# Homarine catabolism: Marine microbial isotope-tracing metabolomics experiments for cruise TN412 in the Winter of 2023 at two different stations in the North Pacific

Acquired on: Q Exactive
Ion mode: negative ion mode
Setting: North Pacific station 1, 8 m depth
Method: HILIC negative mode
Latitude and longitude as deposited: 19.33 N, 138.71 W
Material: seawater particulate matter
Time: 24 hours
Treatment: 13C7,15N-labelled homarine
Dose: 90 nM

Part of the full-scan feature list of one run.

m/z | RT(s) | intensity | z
132.029 | 777 | 3.5e5 | 1
61.987 | 780 | 1.3e6 | -
132.029 | 780 | 4.8e5 | 1
106.040 | 780 | 4.5e5 | -
106.040 | 786 | 4.6e5 | -
61.987 | 788 | 1.5e6 | -
61.987 | 793 | 1.4e6 | -
106.040 | 797 | 6.8e5 | -
162.959 | 800 | 3.5e5 | -
228.932 | 800 | 2.8e5 | -
61.987 | 801 | 1.4e6 | -
147.029 | 801 | 3.8e5 | 1
117.018 | 801 | 5.0e5 | -
83.024 | 803 | 4.8e5 | -
109.040 | 803 | 4.0e5 | -
106.040 | 804 | 1.3e6 | 1
106.040 | 807 | 1.4e6 | -
107.035 | 807 | 3.1e5 | -
61.987 | 811 | 1.3e6 | -
106.040 | 814 | 1.3e6 | -
133.013 | 815 | 2.7e6 | 1
90.970 | 819 | 3.8e5 | -
61.987 | 821 | 1.3e6 | -
61.987 | 825 | 1.3e6 | -
61.987 | 832 | 1.2e6 | -
175.024 | 834 | 4.3e5 | -
61.987 | 839 | 1.2e6 | -
106.040 | 840 | 4.1e5 | -
165.019 | 842 | 7.1e5 | 1
133.013 | 843 | 1.2e6 | 1
90.970 | 854 | 3.9e5 | -
103.998 | 859 | 3.5e5 | -
106.040 | 869 | 3.2e5 | -
103.998 | 871 | 4.7e5 | -
61.987 | 873 | 1.2e6 | -
90.970 | 875 | 4.0e5 | -
61.987 | 881 | 1.1e6 | -
106.040 | 883 | 3.1e5 | -
103.998 | 884 | 4.9e5 | -
116.927 | 886 | 1.0e6 | -
103.998 | 889 | 5.5e5 | -
61.987 | 892 | 1.1e6 | -
61.987 | 895 | 1.0e6 | -
200.986 | 899 | 3.9e6 | 1
298.954 | 899 | 4.1e5 | -
61.995 | 902 | 8.6e6 | -
99.988 | 902 | 7.0e5 | -
80.964 | 902 | 5.6e5 | -
196.885 | 902 | 3.7e5 | -
157.015 | 903 | 4.9e5 | -
106.040 | 903 | 2.0e6 | -
100.959 | 903 | 4.5e5 | -
214.080 | 903 | 3.5e5 | -
195.926 | 904 | 2.4e6 | -
96.713 | 904 | 7.3e5 | -
255.233 | 904 | 3.7e5 | -
96.959 | 905 | 1.0e9 | 1
194.927 | 905 | 1.5e8 | 1
97.958 | 905 | 8.4e6 | -
79.956 | 905 | 4.3e6 | -
292.895 | 905 | 8.7e5 | -
81.952 | 905 | 5.7e5 | -
176.916 | 906 | 1.8e6 | -
124.057 | 906 | 4.1e5 | -
198.919 | 907 | 4.4e5 | -
213.073 | 907 | 4.1e5 | -
226.935 | 907 | 3.9e5 | -
196.931 | 908 | 2.6e6 | -
97.206 | 908 | 7.0e5 | -
96.888 | 908 | 3.8e5 | -
216.909 | 909 | 1.5e6 | -
61.995 | 912 | 7.3e6 | -
62.996 | 913 | 6.1e6 | -
87.044 | 913 | 3.6e5 | -
96.713 | 914 | 6.1e5 | -
96.977 | 915 | 8.1e5 | -
61.001 | 915 | 5.6e5 | -
255.233 | 915 | 4.3e5 | -
61.987 | 916 | 1.3e6 | -
174.937 | 917 | 3.4e5 | -
158.008 | 917 | 3.1e5 | -
61.115 | 919 | 3.2e5 | -
62.996 | 921 | 5.6e6 | -
61.001 | 921 | 7.1e5 | -
106.040 | 922 | 3.2e5 | -
88.987 | 927 | 1.6e6 | -
196.885 | 930 | 3.9e5 | -
314.877 | 931 | 3.4e5 | -
88.987 | 935 | 4.7e6 | 1
61.987 | 935 | 1.1e6 | -
106.040 | 939 | 7.4e5 | -
336.859 | 940 | 2.9e5 | -
94.979 | 941 | 6.6e5 | -
61.987 | 945 | 1.1e6 | -
61.987 | 950 | 1.1e6 | -
175.024 | 956 | 7.5e5 | 1
106.040 | 956 | 5.1e5 | -
118.941 | 970 | 7.5e5 | -
106.040 | 973 | 3.2e5 | -
61.987 | 975 | 1.1e6 | -
94.979 | 978 | 7.5e5 | -
61.987 | 993 | 1.1e6 | -
80.964 | 993 | 3.5e5 | -
166.054 | 997 | 2.9e5 | -
61.987 | 1004 | 1.0e6 | -
118.941 | 1013 | 4.9e5 | -
61.987 | 1020 | 9.9e5 | -
118.941 | 1020 | 4.5e5 | -
94.979 | 1023 | 6.5e5 | -
94.992 | 1032 | 5.5e5 | -
61.987 | 1038 | 1.0e6 | -
94.979 | 1038 | 6.4e5 | -
209.009 | 1051 | 5.1e5 | 1
94.979 | 1057 | 6.3e5 | -
80.964 | 1060 | 5.6e5 | -
117.928 | 1064 | 3.4e5 | -
116.927 | 1065 | 2.8e6 | -
61.987 | 1066 | 1.2e6 | -
80.964 | 1067 | 4.5e5 | -
94.979 | 1069 | 6.4e5 | -
96.959 | 1076 | 7.3e5 | -
61.001 | 1085 | 2.9e5 | -
94.979 | 1087 | 6.1e5 | -
94.979 | 1091 | 5.8e5 | -
134.894 | 1091 | 5.3e5 | -
61.987 | 1092 | 1.6e6 | -
96.959 | 1093 | 4.7e6 | -
118.941 | 1093 | 1.2e6 | -
122.967 | 1093 | 7.2e5 | -
100.985 | 1093 | 7.1e5 | -
158.934 | 1093 | 4.2e5 | -
188.939 | 1093 | 3.7e5 | -
162.959 | 1093 | 3.5e5 | -
90.970 | 1095 | 4.5e5 | -
106.040 | 1106 | 8.4e5 | -
94.992 | 1106 | 8.2e5 | -
94.979 | 1110 | 5.6e5 | -
90.970 | 1113 | 4.6e5 | -
61.987 | 1115 | 8.4e5 | -
96.959 | 1115 | 4.6e5 | -
106.040 | 1116 | 9.6e5 | 1
61.987 | 1118 | 9.0e5 | -
94.979 | 1122 | 5.7e5 | -
135.944 | 1127 | 6.1e5 | -
90.970 | 1130 | 4.4e5 | -
61.987 | 1133 | 9.5e5 | -
94.979 | 1137 | 5.7e5 | -
90.970 | 1139 | 4.6e5 | -
106.040 | 1144 | 6.4e5 | -
118.941 | 1147 | 8.0e5 | -
260.874 | 1149 | 7.6e5 | -
238.892 | 1150 | 4.9e6 | -
118.941 | 1150 | 6.8e5 | -
158.925 | 1150 | 6.7e5 | -
96.959 | 1150 | 6.0e5 | -
282.856 | 1150 | 3.6e5 | -
280.861 | 1150 | 3.4e5 | -
106.040 | 1151 | 5.1e5 | -
61.987 | 1164 | 8.9e5 | -
61.987 | 1169 | 8.1e5 | -
61.987 | 1183 | 7.7e5 | -
83.024 | 1184 | 3.0e5 | -
94.979 | 1188 | 5.0e5 | -
106.040 | 1189 | 1.2e6 | -
61.987 | 1195 | 7.7e5 | -
106.040 | 1200 | 8.2e5 | -
61.987 | 1210 | 7.5e5 | -
106.040 | 1217 | 1.8e6 | 1
109.040 | 1217 | 5.8e5 | 1
107.035 | 1217 | 5.0e5 | -
83.024 | 1217 | 4.8e5 | -
91.029 | 1217 | 3.6e5 | -
132.056 | 1217 | 2.9e5 | -
61.987 | 1221 | 7.5e5 | -
106.040 | 1225 | 1.3e6 | -
106.040 | 1235 | 1.5e6 | -
107.035 | 1235 | 4.0e5 | -
61.987 | 1242 | 8.1e5 | -
80.964 | 1244 | 5.5e5 | -
94.979 | 1244 | 4.8e5 | -
135.944 | 1255 | 5.2e5 | -
90.970 | 1260 | 4.7e5 | -
94.979 | 1264 | 4.8e5 | -
90.970 | 1272 | 4.8e5 | -
61.987 | 1282 | 8.6e5 | -
100.985 | 1282 | 4.8e5 | -
122.967 | 1282 | 3.3e5 | -
162.959 | 1291 | 3.1e5 | -
61.987 | 1293 | 7.6e5 | -
106.040 | 1294 | 8.6e5 | -
83.024 | 1294 | 3.0e5 | -
61.987 | 1301 | 7.1e5 | -
135.944 | 1302 | 5.8e5 | -
94.979 | 1303 | 4.6e5 | -
135.944 | 1315 | 5.9e5 | -
61.987 | 1320 | 7.0e5 | -
61.987 | 1331 | 6.7e5 | -
106.040 | 1338 | 6.5e5 | -
61.001 | 1340 | 3.8e5 | -
61.987 | 1344 | 6.5e5 | -
94.979 | 1359 | 3.7e5 | -
135.944 | 1361 | 5.1e5 | -
61.987 | 1365 | 6.7e5 | -
94.979 | 1378 | 4.1e5 | -
61.987 | 1379 | 1.2e6 | -
162.959 | 1379 | 5.4e5 | -
100.985 | 1379 | 5.0e5 | -
228.932 | 1379 | 4.6e5 | -
122.967 | 1379 | 3.8e5 | -
96.959 | 1379 | 3.7e5 | -
188.939 | 1379 | 2.9e5 | -
91.029 | 1380 | 6.0e5 | -
92.024 | 1380 | 4.1e5 | -
122.035 | 1380 | 3.4e5 | -
116.927 | 1385 | 5.1e5 | -
107.024 | 1386 | 4.1e5 | -
86.024 | 1386 | 4.0e5 | -
105.045 | 1386 | 3.9e5 | -
110.035 | 1386 | 3.4e5 | -
98.024 | 1388 | 4.0e5 | -
120.056 | 1389 | 3.6e5 | -
132.056 | 1390 | 8.0e5 | -
136.051 | 1391 | 8.1e5 | -
122.035 | 1391 | 8.0e5 | 1
82.029 | 1391 | 6.6e5 | -
90.970 | 1392 | 8.7e5 | -
137.035 | 1392 | 2.8e5 | -
94.979 | 1393 | 3.8e5 | -
120.971 | 1393 | 3.5e5 | -
116.927 | 1400 | 6.4e5 | -
61.987 | 1401 | 1.3e6 | -
100.984 | 1401 | 7.0e5 | -
122.967 | 1401 | 4.1e5 | -
162.959 | 1401 | 3.8e5 | -
137.035 | 1403 | 3.3e5 | -
94.992 | 1404 | 2.3e6 | -
122.035 | 1404 | 8.8e5 | -
107.024 | 1404 | 6.2e5 | -
80.964 | 1405 | 4.5e5 | -
116.927 | 1406 | 6.0e5 | -
94.979 | 1411 | 4.2e5 | -
74.024 | 1411 | 4.0e5 | -
122.035 | 1412 | 1.1e6 | -
140.046 | 1412 | 2.9e5 | -
92.024 | 1413 | 8.1e5 | -
98.024 | 1413 | 7.2e5 | -
82.029 | 1413 | 7.1e5 | -
107.024 | 1413 | 6.7e5 | -
86.024 | 1413 | 5.9e5 | -
121.040 | 1413 | 4.1e5 | -
76.987 | 1413 | 2.9e5 | -
90.970 | 1414 | 6.9e5 | -
116.927 | 1415 | 7.4e5 | -
121.040 | 1425 | 4.2e5 | -
134.035 | 1429 | 8.2e5 | -
116.927 | 1429 | 6.8e5 | -
61.001 | 1429 | 4.6e5 | -
65.013 | 1431 | 1.1e6 | -
119.024 | 1431 | 4.9e5 | -
98.024 | 1432 | 1.3e6 | -
132.056 | 1432 | 1.1e6 | -
82.029 | 1432 | 1.1e6 | -
111.019 | 1432 | 7.7e5 | -
121.040 | 1432 | 7.0e5 | -
105.045 | 1432 | 6.7e5 | -
75.008 | 1432 | 6.4e5 | -
80.964 | 1432 | 5.6e5 | -
120.056 | 1432 | 4.9e5 | -
76.987 | 1432 | 4.7e5 | -
99.019 | 1433 | 8.3e5 | -
110.035 | 1433 | 6.7e5 | -
95.024 | 1436 | 1.2e6 | -
82.029 | 1436 | 1.2e6 | -
100.984 | 1438 | 4.7e5 | -
82.029 | 1441 | 1.3e6 | -
121.040 | 1441 | 9.2e5 | -
95.024 | 1442 | 1.6e6 | -
122.035 | 1443 | 2.1e6 | -
75.008 | 1443 | 9.1e5 | -
110.035 | 1443 | 9.0e5 | -
111.019 | 1444 | 9.9e5 | -
96.008 | 1444 | 9.1e5 | -
100.003 | 1444 | 3.3e5 | -
125.035 | 1445 | 1.3e6 | 1
84.019 | 1445 | 3.8e5 | -
105.045 | 1446 | 8.6e5 | -
125.035 | 1450 | 1.3e6 | -
97.040 | 1450 | 9.3e5 | -
137.035 | 1450 | 8.9e5 | -
108.019 | 1454 | 9.6e5 | -
137.035 | 1454 | 9.1e5 | -
123.019 | 1454 | 5.7e5 | -
97.003 | 1454 | 2.9e5 | -
82.029 | 1455 | 1.5e6 | -
96.008 | 1455 | 1.3e6 | -
73.016 | 1455 | 1.1e6 | -
72.992 | 1455 | 6.1e5 | -
114.019 | 1455 | 5.6e5 | -
112.039 | 1455 | 3.2e5 | -
107.024 | 1456 | 1.7e6 | -
86.024 | 1456 | 1.4e6 | -
135.030 | 1457 | 3.4e5 | -
148.051 | 1458 | 1.4e6 | -
123.019 | 1458 | 6.5e5 | -
118.040 | 1458 | 5.0e5 | -
127.050 | 1458 | 4.6e5 | -
189.078 | 1458 | 3.2e5 | -
109.040 | 1459 | 5.3e6 | -
107.035 | 1459 | 1.5e6 | -
141.030 | 1459 | 4.0e5 | -
137.035 | 1460 | 9.8e5 | -
80.964 | 1460 | 6.2e5 | -
90.009 | 1460 | 5.8e5 | -
96.987 | 1461 | 2.6e6 | -
178.062 | 1462 | 4.2e5 | -
147.067 | 1462 | 3.0e5 | -
160.051 | 1463 | 5.4e5 | -
162.067 | 1463 | 4.7e5 | -
131.035 | 1463 | 4.5e5 | -
133.040 | 1463 | 4.0e5 | -
176.046 | 1463 | 3.5e5 | -
193.073 | 1463 | 2.9e5 | -
122.035 | 1464 | 2.6e6 | 1
124.051 | 1464 | 8.8e5 | -
145.051 | 1464 | 7.9e5 | -
121.051 | 1464 | 5.6e5 | -
135.019 | 1464 | 3.8e5 | -
110.043 | 1464 | 3.8e5 | -
100.039 | 1464 | 3.3e5 | -
159.067 | 1464 | 3.3e5 | -
187.062 | 1464 | 3.2e5 | -
126.019 | 1464 | 3.0e5 | -
155.045 | 1465 | 3.1e5 | -
173.046 | 1465 | 2.9e5 | -
119.024 | 1466 | 8.2e5 | -
89.013 | 1466 | 3.2e5 | -
91.029 | 1467 | 2.8e6 | -
123.055 | 1467 | 6.6e5 | -
120.019 | 1467 | 4.4e5 | -
107.043 | 1468 | 3.7e5 | -
177.041 | 1468 | 2.9e5 | -
343.897 | 1468 | 4.0e5 | -
138.066 | 1468 | 3.7e5 | -
116.024 | 1468 | 3.5e5 | -
82.040 | 1469 | 5.0e5 | -
315.902 | 1469 | 3.2e5 | -
104.024 | 1469 | 3.0e5 | -
68.013 | 1470 | 7.4e6 | 1
106.040 | 1470 | 6.2e6 | -
98.024 | 1470 | 2.4e6 | -
107.024 | 1470 | 2.0e6 | -
95.024 | 1470 | 1.9e6 | -
92.024 | 1470 | 1.9e6 | -
65.997 | 1470 | 1.6e6 | -
69.008 | 1470 | 1.4e6 | -
111.019 | 1470 | 1.3e6 | -
108.019 | 1470 | 1.3e6 | -
66.009 | 1470 | 1.3e6 | -
121.040 | 1470 | 1.1e6 | -
110.035 | 1470 | 1.1e6 | -
97.040 | 1470 | 1.1e6 | -
113.035 | 1470 | 1.0e6 | -
152.046 | 1470 | 8.5e5 | -
164.046 | 1470 | 7.2e5 | -
110.024 | 1470 | 7.2e5 | -
72.008 | 1470 | 6.6e5 | -
76.003 | 1470 | 5.2e5 | -
161.046 | 1470 | 5.1e5 | -
98.035 | 1470 | 4.7e5 | -
100.003 | 1470 | 4.5e5 | -
126.030 | 1470 | 4.4e5 | -
94.004 | 1470 | 4.1e5 | -
149.035 | 1470 | 3.6e5 | -
129.030 | 1470 | 3.3e5 | -
151.050 | 1470 | 3.2e5 | -
168.041 | 1470 | 3.1e5 | -
116.034 | 1470 | 3.0e5 | -
85.040 | 1470 | 3.0e5 | -
83.024 | 1471 | 8.6e6 | 1
65.013 | 1471 | 2.2e6 | -
82.029 | 1471 | 1.7e6 | -
125.035 | 1471 | 1.6e6 | -
99.019 | 1471 | 1.4e6 | -
134.035 | 1471 | 1.4e6 | -
75.008 | 1471 | 1.3e6 | -
76.987 | 1471 | 1.1e6 | -
105.045 | 1471 | 9.8e5 | -
85.003 | 1471 | 9.1e5 | -
81.045 | 1471 | 9.0e5 | -
93.008 | 1471 | 8.3e5 | -
111.055 | 1471 | 6.5e5 | -
138.030 | 1471 | 6.5e5 | -
175.062 | 1471 | 6.2e5 | -
149.046 | 1471 | 5.6e5 | -
179.057 | 1471 | 4.6e5 | -
101.035 | 1471 | 3.6e5 | -
154.061 | 1471 | 3.3e5 | -
177.946 | 1471 | 3.3e5 | -
87.008 | 1471 | 3.1e5 | -
115.014 | 1471 | 3.1e5 | -
